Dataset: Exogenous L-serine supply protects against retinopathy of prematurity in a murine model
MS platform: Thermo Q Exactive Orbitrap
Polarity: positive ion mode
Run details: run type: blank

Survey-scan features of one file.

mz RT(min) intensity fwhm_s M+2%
213.159 0.30 1.7e4 30 -
663.453 0.30 1.6e4 99 -
109.065 0.30 8.9e3 61 -
105.074 0.30 8.0e3 60 -
144.102 0.30 7.9e3 160 -
170.153 0.30 7.8e3 68 -
214.252 0.30 7.6e3 67 -
415.210 0.30 7.1e3 58 -
169.085 0.30 5.7e3 5 -
275.184 0.33 7.0e3 13 -
160.096 0.33 6.0e3 9 -
283.044 0.33 5.6e3 15 -
206.024 0.35 1.1e4 48 -
157.086 0.35 6.3e3 28 -
532.438 0.37 1.6e4 155 -
172.042 0.37 7.8e3 46 -
309.226 0.37 6.8e3 22 -
169.122 0.37 5.6e3 21 -
145.014 0.39 3.4e4 15 -
89.060 0.39 1.9e4 77 -
74.109 0.39 1.9e4 27 -
315.300 0.39 9.2e3 69 -
279.101 0.39 6.8e3 27 -
135.101 0.39 6.8e3 56 -
183.101 0.39 6.8e3 84 -
118.032 0.39 5.9e3 22 -
163.097 0.41 3.2e4 12 -
144.951 0.41 2.8e4 13 -
114.128 0.41 2.2e4 21 -
176.093 0.41 1.1e4 13 -
182.092 0.41 9.5e3 13 -
206.103 0.41 9.2e3 10 -
205.108 0.41 8.3e3 14 -
153.065 0.41 7.3e3 29 -
224.044 0.41 7.1e3 50 -
220.119 0.41 6.7e3 16 -
167.081 0.41 6.5e3 18 -
279.231 0.41 6.4e3 28 -
235.060 0.44 1.9e4 163 -
224.987 0.44 1.5e4 157 -
126.055 0.44 1.2e4 162 -
259.122 0.44 1.1e4 39 -
138.058 0.44 1.1e4 69 -
304.247 0.44 9.9e3 19 -
282.047 0.44 7.1e3 55 -
350.073 0.44 6.4e3 23 -
244.092 0.44 6.3e3 28 -
351.070 0.44 5.6e3 13 -
190.126 0.46 1.3e4 162 -
203.138 0.46 9.2e3 155 -
177.077 0.46 8.8e3 18 -
369.350 0.46 6.8e3 42 -
680.479 0.46 6.5e3 33 -
324.146 0.48 1.3e4 162 -
142.086 0.48 8.5e3 161 -
235.169 0.48 8.1e3 132 -
638.571 0.48 5.7e3 17 -
230.053 0.50 1.6e4 152 -
339.289 0.50 8.3e3 42 -
156.149 0.50 6.7e3 12 -
263.081 0.50 6.1e3 34 -
292.070 0.50 5.8e3 40 -
297.242 0.50 5.7e3 29 -
679.597 0.50 5.7e3 28 -
117.066 0.52 4.4e4 5 -
128.082 0.52 4.0e4 5 -
156.076 0.52 3.9e4 5 -
84.045 0.52 3.7e4 143 -
102.066 0.52 3.3e4 5 -
167.092 0.52 2.6e4 16 -
91.051 0.52 1.6e4 5 -
183.087 0.52 1.3e4 16 -
169.108 0.52 1.1e4 14 -
180.087 0.52 9.9e3 13 -
154.061 0.52 7.8e3 16 -
113.046 0.52 7.0e3 39 -
124.112 0.52 6.9e3 18 -
194.092 0.52 5.7e3 8 -
273.060 0.57 1.2e4 93 -
111.080 0.57 9.4e3 12 -
368.424 0.57 6.7e3 69 -
159.157 0.57 6.5e3 24 -
212.164 0.57 6.0e3 12 -
750.561 0.59 1.4e4 162 -
187.144 0.59 5.7e3 20 -
211.132 0.61 6.2e3 11 -
231.046 0.63 6.8e3 50 -
352.908 0.63 6.7e3 11 -
359.025 0.63 6.0e3 61 -
252.996 0.63 5.8e3 29 -
274.931 0.63 5.8e3 8 -
242.283 0.65 6.6e3 25 -
350.077 0.68 5.8e3 35 -
292.120 0.70 8.8e3 68 -
664.456 0.70 7.3e3 44 -
123.117 0.70 6.5e3 61 -
131.081 0.72 4.5e4 5 -
179.092 0.72 4.4e4 5 -
139.098 0.72 4.2e4 7 -
142.097 0.72 4.1e4 7 -
145.097 0.72 3.9e4 5 -
144.077 0.72 3.7e4 9 -
103.050 0.72 3.7e4 11 -
129.066 0.72 3.6e4 5 -
153.077 0.72 3.5e4 5 -
193.108 0.72 3.5e4 5 -
142.061 0.72 3.4e4 5 -
181.108 0.72 3.2e4 8 -
126.102 0.72 3.1e4 8 -
165.077 0.72 2.8e4 7 -
164.093 0.72 2.3e4 5 -
150.102 0.72 2.2e4 11 -
168.076 0.72 1.9e4 8 -
159.112 0.72 1.8e4 163 -
164.081 0.72 1.7e4 5 -
178.108 0.72 1.7e4 9 -
155.081 0.72 1.6e4 5 -
141.102 0.72 1.6e4 15 -
128.071 0.72 1.4e4 162 -
182.092 0.72 1.2e4 8 -
202.108 0.72 1.2e4 31 -
133.062 0.72 1.2e4 11 -
150.077 0.72 1.1e4 11 -
228.195 0.74 6.1e3 58 -
180.159 0.74 5.9e3 46 -
84.686 0.77 7.1e3 55 -
307.027 0.79 4.4e4 167 -
279.231 0.79 8.3e3 13 -
204.043 0.79 6.6e3 44 -
74.108 0.81 1.4e4 62 -
169.133 0.81 7.6e3 129 -
123.080 0.81 7.1e3 108 -
146.949 0.83 1.3e4 7 -
74.086 0.83 9.8e3 5 -
204.014 0.83 8.2e3 148 -
191.073 0.83 6.9e3 74 -
174.112 0.83 6.2e3 11 -
124.112 0.83 6.1e3 7 -
220.990 0.83 6.0e3 8 -
114.113 0.85 9.3e3 158 -
238.914 0.85 5.6e3 34 -
421.334 0.88 8.3e3 105 -
591.495 0.88 7.1e3 36 -
680.479 0.88 7.0e3 29 -
129.055 0.88 5.7e3 32 -
245.023 0.90 9.2e3 50 -
244.190 0.92 6.2e3 24 -
116.082 0.94 4.5e4 9 -
131.081 0.94 3.8e4 13 -
119.082 0.94 1.3e4 9 -
292.074 0.96 7.6e3 57 -
311.257 0.96 7.4e3 53 -
121.031 0.96 5.9e3 13 -
181.122 0.96 5.5e3 17 -
379.237 0.98 7.8e3 58 -
515.412 0.98 7.7e3 90 -
78.359 1.01 7.1e3 87 -
240.997 1.01 6.9e3 47 -
133.076 1.03 9.0e3 161 -
179.977 1.03 8.7e3 66 -
279.101 1.03 6.3e3 22 -
127.075 1.03 6.2e3 25 -
309.226 1.03 5.5e3 37 -
124.051 1.05 4.3e4 5 -
139.098 1.05 4.2e4 7 -
96.056 1.05 3.8e4 10 -
181.108 1.05 3.4e4 8 -
168.113 1.05 3.2e4 12 -
126.102 1.05 3.2e4 5 -
168.076 1.05 3.2e4 9 -
197.103 1.05 3.1e4 14 -
148.087 1.05 3.1e4 8 -
138.102 1.05 3.1e4 7 -
164.093 1.05 3.1e4 5 -
139.061 1.05 2.8e4 12 -
150.066 1.05 2.6e4 7 -
135.066 1.05 2.6e4 12 -
187.003 1.05 2.6e4 34 -
175.097 1.05 2.5e4 5 -
182.092 1.05 2.5e4 7 -
164.081 1.05 2.3e4 9 -
113.082 1.05 2.3e4 24 -
176.093 1.05 2.2e4 9 -
161.082 1.05 2.1e4 8 -
99.075 1.05 2.1e4 13 -
178.108 1.05 2.1e4 24 -
191.092 1.05 2.1e4 9 -
120.056 1.05 2.0e4 5 -
107.061 1.05 2.0e4 12 -
177.113 1.05 1.8e4 7 -
147.076 1.05 1.8e4 12 -
210.098 1.05 1.7e4 21 -
111.080 1.05 1.7e4 9 -
177.077 1.05 1.6e4 10 -
150.077 1.05 1.2e4 21 -
189.002 1.05 1.2e4 17 -
166.072 1.05 9.5e3 30 -
153.065 1.05 9.1e3 44 -
182.128 1.05 8.9e3 28 -
234.911 1.07 6.2e3 12 -
